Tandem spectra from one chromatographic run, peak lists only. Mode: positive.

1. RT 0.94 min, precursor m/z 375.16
356.3468 <100>
357.1207 <92>
331.2220 <66>
314.2972 <57>
318.2776 <52>
248.9838 <35>
291.2739 <33>
359.2686 <32>
347.3099 <29>
319.2610 <27>
358.2089 <26>
255.2013 <23>
292.2321 <22>
262.1748 <22>

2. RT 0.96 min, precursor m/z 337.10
319.1453 <100>
318.2098 <60>
205.9816 <47>
193.9786 <43>
291.2243 <40>
208.1183 <28>
254.2094 <24>
220.0576 <21>
266.2340 <20>
301.2433 <18>
320.1046 <17>
263.0583 <14>
180.1716 <14>
305.1823 <13>

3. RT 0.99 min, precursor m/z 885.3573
767.1752 <100>
807.2092 <69>
649.2623 <32>
689.1965 <28>
729.2854 <4>

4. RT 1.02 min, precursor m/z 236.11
217.8996 <100>
208.1333 <68>
221.1400 <48>
165.0482 <34>
180.1547 <29>
167.1070 <28>
190.0436 <28>
135.9305 <25>
109.9292 <19>
207.1204 <18>
173.0063 <18>
219.0797 <17>
162.0984 <16>
163.0632 <15>

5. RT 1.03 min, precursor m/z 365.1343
202.9441 <100>
347.0710 <69>
243.0166 <63>
305.0168 <62>
185.0336 <10>
318.2191 <5>

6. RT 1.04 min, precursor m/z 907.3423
515.1719 <100>
516.1860 <27>
685.4575 <17>
533.2094 <15>
485.3196 <6>
517.2455 <4>

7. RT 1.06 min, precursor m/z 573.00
500.3972 <100>
555.1978 <64>
554.2850 <46>
453.2896 <29>
431.1427 <25>
451.1230 <20>
432.3326 <19>
434.3824 <19>
454.1542 <18>
331.2055 <16>
541.3657 <16>
493.1414 <16>
415.2774 <16>
233.1141 <14>

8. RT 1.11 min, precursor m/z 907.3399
515.1193 <100>
516.1500 <29>
685.4741 <19>
533.2124 <17>
517.2717 <4>
485.1912 <4>

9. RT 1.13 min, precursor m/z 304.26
256.2090 <100>
286.2164 <32>
121.9839 <26>
212.1261 <8>
285.1555 <5>
159.9104 <5>
116.0086 <5>
287.1722 <5>
118.0698 <4>
268.2813 <3>
242.2084 <3>

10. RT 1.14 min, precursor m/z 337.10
319.1039 <100>
318.1530 <78>
206.0465 <45>
194.1515 <30>
220.1390 <30>
291.2781 <30>
254.2045 <29>
208.1429 <22>
263.0616 <19>
224.1136 <18>
304.2926 <18>
266.1093 <16>
309.2276 <15>
305.1493 <13>

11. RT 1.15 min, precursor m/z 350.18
304.1854 <100>
210.0584 <72>
332.0811 <65>
331.1361 <39>
305.2099 <28>
303.0491 <25>
282.2977 <22>
236.1184 <21>
192.0775 <20>
207.1030 <18>
322.1811 <17>
333.2350 <17>
276.0952 <12>
230.0276 <11>

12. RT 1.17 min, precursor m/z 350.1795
304.2178 <100>
210.0149 <58>
332.1183 <51>
331.1348 <36>
305.1603 <30>
192.0114 <22>
236.1259 <19>
322.0631 <18>
303.2380 <17>
207.0376 <16>
282.3486 <15>
333.1642 <14>
230.0943 <12>
318.1832 <11>

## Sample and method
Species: Aspergillus flavus
Acquired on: LTQ FT
Study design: Interactions between the fungus Aspergillus flavus and two Ralstonia solanacearum strains, grown alone or side-by-side on medium, were profiled by mass spectrometry. The design compares co-cultures with monocultures and medium controls under two extraction solvents.
Treatment: monoculture (grown alone)
Extract: butanol
Study: Peanut Pathogen Interactions
Accession: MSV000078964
